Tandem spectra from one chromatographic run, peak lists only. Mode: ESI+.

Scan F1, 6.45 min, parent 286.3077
111.124 55
117.066 71
145.020 69
145.087 82
146.999 93
157.015 68
163.028 69
178.108 58
187.040 77
189.037 55
197.116 71
205.978 60
223.053 68
230.005 69
230.162 82
243.019 98
244.909 82
246.993 75
266.148 168
274.100 74
284.162 999
284.257 87
284.306 87
284.337 57
286.310 637

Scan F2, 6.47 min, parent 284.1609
100.079 94
100.989 96
106.074 90
124.042 90
145.013 64
148.045 92
152.060 92
165.164 82
170.189 66
180.910 90
189.039 64
191.059 71
207.059 71
207.139 76
231.050 67
233.070 147
240.880 73
244.249 67
246.225 67
251.073 71
263.113 78
264.180 83
265.079 66
265.167 69
266.127 106
266.156 121
275.142 112
277.099 156
284.164 999

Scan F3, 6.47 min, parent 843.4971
117.068 59
175.115 63
226.961 71
278.091 55
285.127 47
437.212 74
467.228 47
516.301 68
536.751 47
551.292 71
579.107 50
581.121 44
597.661 48
632.320 67
639.400 58
649.757 52
681.244 63
714.767 59
731.269 50
758.252 59
771.486 79
771.565 51
772.487 83
772.887 52
795.117 71
798.218 59
823.409 60
823.461 50
839.543 39
840.497 60
840.554 50
841.477 47
841.542 47
841.731 52
843.505 999

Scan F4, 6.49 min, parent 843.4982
327.212 56
351.188 69
360.270 85
361.393 79
367.246 71
419.178 63
442.667 56
492.283 71
519.157 77
531.059 61
575.846 56
604.462 61
605.196 72
691.247 74
725.329 58
737.324 60
741.350 58
750.393 61
752.171 109
767.557 69
771.491 82
772.477 85
773.474 48
775.788 88
788.320 90
797.706 63
798.718 72
813.725 60
839.475 58
840.578 71
841.529 72
843.502 999

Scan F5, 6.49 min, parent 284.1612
116.031 77
143.000 71
145.015 74
155.051 71
162.137 60
189.048 95
216.074 84
225.166 88
235.216 67
238.007 81
239.163 71
247.175 95
251.082 74
252.256 67
259.011 64
265.079 77
268.127 67
275.149 105
277.096 62
278.111 83
282.194 76
284.163 999

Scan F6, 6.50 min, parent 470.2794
143.107 109
155.103 137
165.095 69
221.137 93
228.125 87
229.079 81
236.144 71
243.112 79
272.120 81
283.175 85
295.091 73
300.993 101
353.938 109
363.131 75
387.712 95
406.162 69
422.906 69
423.008 75
432.130 85
436.709 99
447.251 99
459.307 93
467.272 87
468.304 109
470.286 999

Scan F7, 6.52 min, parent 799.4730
59.036 71
133.083 56
160.036 49
189.010 51
230.201 49
258.144 48
291.003 56
302.175 46
317.215 47
367.189 52
369.955 49
420.193 52
485.126 52
530.028 46
554.479 48
581.279 51
616.328 35
625.140 52
693.252 53
712.997 56
720.172 47
721.021 48
726.900 56
727.445 77
727.523 47
728.452 77
729.460 35
753.711 56
755.370 40
759.025 59
795.530 53
797.049 47
799.480 999

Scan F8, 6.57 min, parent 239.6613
89.036 148
103.053 219
138.133 184
142.016 148
143.073 201
148.045 184
150.079 152
161.073 240
163.028 169
165.105 205
181.090 145
182.095 162
182.859 176
184.107 212
187.135 166
189.097 191
190.106 230
195.101 169
198.092 159
204.119 184
211.127 173
218.131 999
219.145 198
225.004 169
225.143 946
227.084 169
227.141 311

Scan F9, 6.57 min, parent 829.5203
226.949 56
253.148 52
264.924 48
283.024 52
339.045 47
341.210 48
341.368 51
419.178 46
430.221 67
435.157 52
438.203 50
439.921 50
448.983 65
461.054 51
560.860 62
669.206 51
688.717 72
743.063 69
759.595 60
767.392 47
767.739 52
781.224 54
800.733 46
813.311 52
825.556 56
825.958 75
826.963 73
827.990 64
829.527 999

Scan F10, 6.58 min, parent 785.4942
145.053 53
226.946 52
233.072 57
241.109 45
263.081 49
305.056 50
328.192 62
371.162 43
376.266 66
383.223 45
389.261 50
400.196 54
401.200 53
424.897 47
454.192 61
477.117 50
605.421 49
622.799 49
663.571 49
690.891 59
692.074 47
713.565 52
743.415 50
743.698 53
765.310 45
780.412 49
781.513 49
781.596 53
782.509 47
783.506 50
785.501 999

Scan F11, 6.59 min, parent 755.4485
186.031 18
226.950 24
254.099 15
309.189 14
350.878 14
352.322 17
361.011 16
361.185 17
395.829 15
441.195 14
448.258 17
451.804 16
461.503 16
469.295 15
478.774 16
505.515 19
561.628 17
572.099 17
615.851 15
617.402 17
649.230 16
666.229 18
669.293 17
676.251 16
683.300 23
683.424 41
684.435 17
688.947 16
741.470 16
751.492 27
752.400 16
752.448 15
752.539 21
753.427 18
753.511 19
755.453 999

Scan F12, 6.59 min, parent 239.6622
104.057 313
137.133 359
143.073 381
149.054 290
157.097 770
160.982 282
162.974 503
180.980 351
181.084 336
185.142 282
196.105 381
203.112 359
204.112 793
211.058 374
212.144 359
214.107 412
215.125 465
218.134 701
224.044 336
225.146 999
227.135 343
228.137 313
237.150 198

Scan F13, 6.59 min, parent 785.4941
110.102 37
171.112 40
201.075 39
234.140 36
237.225 48
291.204 49
327.230 37
371.180 40
390.180 41
392.073 34
417.298 34
483.182 55
485.784 41
536.101 45
537.249 45
576.070 44
577.370 37
587.233 44
589.159 45
599.843 37
619.917 39
626.459 47
626.853 48
634.890 36
647.426 34
651.234 40
694.746 41
722.080 50
744.294 42
744.696 35
753.290 37
781.531 36
782.545 32
783.495 82
785.499 999

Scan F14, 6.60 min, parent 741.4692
158.961 50
242.095 72
284.165 74
338.184 55
341.004 60
346.274 76
358.234 60
360.898 54
371.165 60
383.827 60
391.293 48
419.188 55
428.106 50
437.238 40
492.835 50
521.150 54
522.163 48
558.107 59
573.299 51
580.118 58
581.245 58
604.198 60
607.141 48
636.124 40
645.255 58
661.655 48
675.377 55
679.448 59
699.401 64
729.805 63
737.497 35
739.059 47
739.461 96
741.475 999

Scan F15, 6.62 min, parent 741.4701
132.989 33
227.954 34
261.106 32
272.159 35
277.209 32
282.947 40
317.158 32
368.945 31
383.063 45
403.183 32
424.823 48
447.503 48
450.337 32
466.887 39
491.682 42
513.045 31
554.914 34
569.308 34
582.315 34
593.271 33
691.173 36
725.323 38
738.509 22
739.460 39
741.473 999

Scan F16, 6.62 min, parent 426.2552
98.005 111
165.092 123
240.102 89
271.146 74
283.168 87
288.921 166
328.909 128
356.214 115
359.217 96
363.184 83
369.212 104
371.322 83
385.175 153
387.175 98
391.265 121
394.188 94
397.053 74
401.235 100
405.229 98
423.249 170
423.752 108
424.382 55
426.259 999

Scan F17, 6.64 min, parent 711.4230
168.113 36
226.951 34
263.126 21
291.122 25
292.233 22
315.285 27
332.858 28
340.357 22
389.174 26
403.230 22
417.150 27
433.210 22
439.157 28
461.241 22
477.229 31
539.289 22
557.819 27
568.728 25
591.411 27
596.843 24
597.305 27
599.481 25
629.138 22
635.555 25
639.464 23
640.255 25
640.409 24
645.482 31
646.422 24
650.730 26
659.250 24
678.425 22
681.112 22
694.336 24
707.486 23
711.425 999

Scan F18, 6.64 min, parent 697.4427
133.072 48
133.088 55
134.998 39
137.098 50
158.967 59
171.064 37
190.119 39
207.096 41
214.121 40
218.085 45
221.128 42
226.953 81
288.915 84
308.147 36
308.670 49
315.289 35
337.119 36
371.172 38
374.330 47
376.207 45
389.881 42
391.171 51
419.222 74
437.062 51
521.162 40
528.278 35
535.349 45
596.702 39
613.250 45
613.580 38
629.273 39
674.884 51
694.488 44
695.217 37
695.435 68
697.447 999

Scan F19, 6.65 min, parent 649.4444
128.952 65
156.078 67
185.120 60
203.137 101
212.204 60
241.139 77
277.059 64
313.271 60
337.130 70
372.185 75
375.235 80
385.172 73
401.227 69
419.136 57
436.168 60
447.953 70
469.350 52
470.337 59
492.869 78
559.229 80
570.462 57
578.737 57
581.656 65
625.323 73
631.448 67
646.154 67
646.455 62
647.440 77
649.449 999

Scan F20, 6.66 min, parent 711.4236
136.963 17
158.970 18
227.965 17
293.242 20
295.172 20
296.082 17
323.260 20
387.178 17
403.270 19
432.725 15
443.688 15
470.268 16
475.157 15
477.128 15
535.823 20
554.397 15
571.022 15
591.807 17
610.291 15
614.359 20
618.182 17
625.979 15
631.283 18
639.427 19
646.978 19
659.914 18
663.394 17
667.064 17
672.185 18
674.884 18
683.789 16
702.249 18
707.363 16
707.499 16
709.399 19
711.426 999

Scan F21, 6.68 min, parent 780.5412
226.951 388
303.254 289
305.240 438
306.256 339
315.175 314
360.201 371
406.176 314
453.174 363
486.506 429
512.165 347
519.192 305
537.483 380
540.153 305
592.131 396
598.156 339
601.040 355
616.442 388
636.985 421
686.388 297
716.985 305
717.726 429
719.374 380
743.348 405
764.554 495
767.235 322
778.293 314
780.537 999

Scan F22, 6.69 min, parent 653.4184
220.927 37
242.928 31
246.121 30
255.108 34
257.143 28
303.133 27
308.254 32
354.206 34
380.297 25
405.178 29
410.213 27
456.849 24
467.200 27
483.189 24
512.354 27
527.102 32
554.341 24
578.220 39
578.775 24
594.482 33
611.284 30
615.898 32
649.443 44
650.449 25
651.374 18
651.420 23
653.422 999

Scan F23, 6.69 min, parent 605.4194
121.026 77
128.954 59
194.934 70
215.185 64
262.222 62
266.181 62
305.177 78
332.230 49
334.359 70
356.908 60
361.331 70
366.181 72
379.250 70
381.303 113
382.302 60
388.165 88
394.898 74
400.203 64
421.685 78
445.215 90
450.217 59
453.178 59
471.835 65
509.273 77
511.175 87
570.242 64
593.066 65
602.749 60
603.271 65
603.379 47
605.420 999

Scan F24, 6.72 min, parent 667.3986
177.131 20
220.132 27
235.135 21
257.130 19
264.978 28
272.129 19
288.147 23
301.126 19
307.043 18
325.654 27
345.149 17
363.919 21
369.268 21
415.842 17
422.188 17
429.312 22
466.900 18
506.260 22
510.747 21
520.725 20
526.800 18
537.237 20
555.268 21
573.320 22
597.308 20
597.391 17
620.132 17
620.875 17
623.261 18
625.351 18
628.325 19
637.260 18
643.060 18
665.353 25
665.455 25
667.400 999

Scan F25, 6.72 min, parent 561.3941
164.048 54
217.119 57
283.106 45
288.926 57
293.168 44
364.891 57
418.170 43
430.231 47
463.521 54
473.206 44
489.164 69
507.493 59
519.485 54
519.976 58
528.496 52
531.442 63
558.842 61
561.394 999

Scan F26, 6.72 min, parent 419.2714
167.033 60
179.974 52
188.916 64
200.102 66
203.171 57
205.121 60
207.052 54
238.113 70
267.165 63
269.114 53
282.912 60
288.922 50
293.138 49
296.678 54
331.113 75
331.171 60
352.201 52
369.754 64
382.224 50
382.765 53
395.230 57
395.325 77
416.284 61
416.995 61
417.279 66
417.323 46
419.275 999

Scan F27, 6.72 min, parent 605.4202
98.062 175
173.918 191
177.129 154
192.063 171
216.928 258
254.895 208
265.159 183
278.279 158
286.252 196
301.141 208
313.274 154
321.020 191
330.292 191
331.222 175
333.241 158
334.241 158
340.914 162
360.250 200
364.261 158
376.851 150
381.300 237
429.110 237
459.801 175
486.382 191
509.268 154
515.349 221
527.124 166
553.268 158
585.385 196
587.472 183
590.316 162
598.822 212
600.108 150
602.440 166
603.549 171
605.421 999

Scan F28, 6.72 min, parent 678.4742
145.101 204
177.115 251
191.154 235
221.137 225
223.041 241
226.768 235
239.229 225
246.011 261
263.131 214
273.177 214
275.230 230
287.142 350
305.249 628
306.241 214
333.885 209
339.208 267
349.272 225
374.310 209
397.234 246
401.728 225
403.201 235
415.189 209
478.132 230
496.267 272
496.857 209
524.674 230
546.767 241
647.727 246
661.232 230
662.448 220
672.290 220
675.365 350
675.464 858
676.512 214
676.853 256
678.477 999

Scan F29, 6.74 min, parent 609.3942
133.071 21
186.078 30
199.975 21
202.935 21
223.775 32
287.155 23
326.261 21
340.209 22
346.662 26
354.060 21
363.433 23
365.104 21
379.199 24
381.294 41
382.297 23
382.870 23
402.211 20
421.938 28
447.973 22
476.167 22
484.825 24
490.216 33
499.161 20
527.225 22
531.106 21
544.916 24
549.217 26
566.195 24
568.717 23
581.784 22
601.283 20
606.432 37
607.306 145
607.388 30
607.793 20
609.397 999

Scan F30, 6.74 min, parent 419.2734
125.054 74
127.150 90
185.130 90
201.108 74
222.907 76
230.925 74
243.123 102
259.169 90
268.302 80
283.260 71
290.025 108
293.131 98
297.096 74
312.003 69
332.222 69
345.186 86
349.008 71
350.891 51
373.248 72
381.357 86
382.228 88
382.730 98
402.255 76
405.891 94
416.237 166
417.137 84
419.273 999

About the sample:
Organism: Cyanobacteria
Instrument: maXis
Preparation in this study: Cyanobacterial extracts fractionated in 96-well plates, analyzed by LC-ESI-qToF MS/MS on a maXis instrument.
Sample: method: LC-ESI-qToF MS/MS, maXis
Project: Cyanobacteria
Repository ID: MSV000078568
